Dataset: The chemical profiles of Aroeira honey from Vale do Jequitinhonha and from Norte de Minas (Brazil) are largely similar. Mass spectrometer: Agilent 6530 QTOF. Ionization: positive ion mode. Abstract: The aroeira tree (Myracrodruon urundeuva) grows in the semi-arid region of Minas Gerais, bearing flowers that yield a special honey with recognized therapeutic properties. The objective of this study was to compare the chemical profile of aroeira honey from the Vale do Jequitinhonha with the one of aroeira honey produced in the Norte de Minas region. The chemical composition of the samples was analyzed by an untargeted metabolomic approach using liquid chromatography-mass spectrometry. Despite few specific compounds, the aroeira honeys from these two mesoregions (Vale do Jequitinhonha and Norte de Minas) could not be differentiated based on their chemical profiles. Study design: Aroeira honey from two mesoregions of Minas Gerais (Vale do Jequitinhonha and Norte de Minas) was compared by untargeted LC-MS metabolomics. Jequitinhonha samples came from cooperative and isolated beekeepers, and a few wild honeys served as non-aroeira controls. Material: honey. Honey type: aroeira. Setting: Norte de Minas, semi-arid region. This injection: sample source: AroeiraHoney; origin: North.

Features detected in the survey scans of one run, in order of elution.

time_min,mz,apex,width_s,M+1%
11.41,127.976,1.2e3,5,-
11.41,297.062,1.2e3,3,-
11.41,467.188,1.1e3,3,-
11.41,147.979,1.1e3,4,-
11.41,379.091,1.1e3,3,-
11.41,196.000,1.1e3,4,-
11.41,415.137,1.0e3,2,-
11.41,140.984,1.0e3,11,-
11.41,311.081,1.0e3,5,-
11.41,353.088,9.9e2,5,-
11.42,130.063,4.5e3,5,-
11.42,248.075,4.5e3,5,-
11.42,217.035,3.0e3,4,-
11.42,385.078,2.6e3,6,-
11.42,427.098,2.5e3,20,-
11.42,521.164,2.0e3,4,55
11.42,237.036,1.9e3,5,-
11.42,369.059,1.9e3,10,-
11.42,190.998,1.8e3,5,-
11.42,365.107,1.7e3,6,-
11.42,575.159,1.7e3,3,55
11.42,398.116,1.7e3,4,-
11.42,222.017,1.7e3,5,-
11.42,451.020,1.6e3,5,-
11.42,194.120,1.5e3,7,-
11.42,161.024,1.5e3,4,-
11.42,189.042,1.5e3,3,-
11.42,455.030,1.5e3,5,-
11.42,320.114,1.4e3,5,-
11.42,287.148,1.4e3,13,-
11.42,339.109,1.3e3,4,-
11.42,202.010,1.2e3,3,-
11.42,186.041,1.2e3,3,-
11.42,223.023,1.2e3,3,-
11.42,349.149,1.1e3,5,-
11.42,277.102,1.1e3,6,-
11.42,425.213,1.0e3,7,-
11.42,211.090,1.0e3,5,-
11.43,232.063,2.9e3,5,-
11.43,254.110,2.8e3,4,-
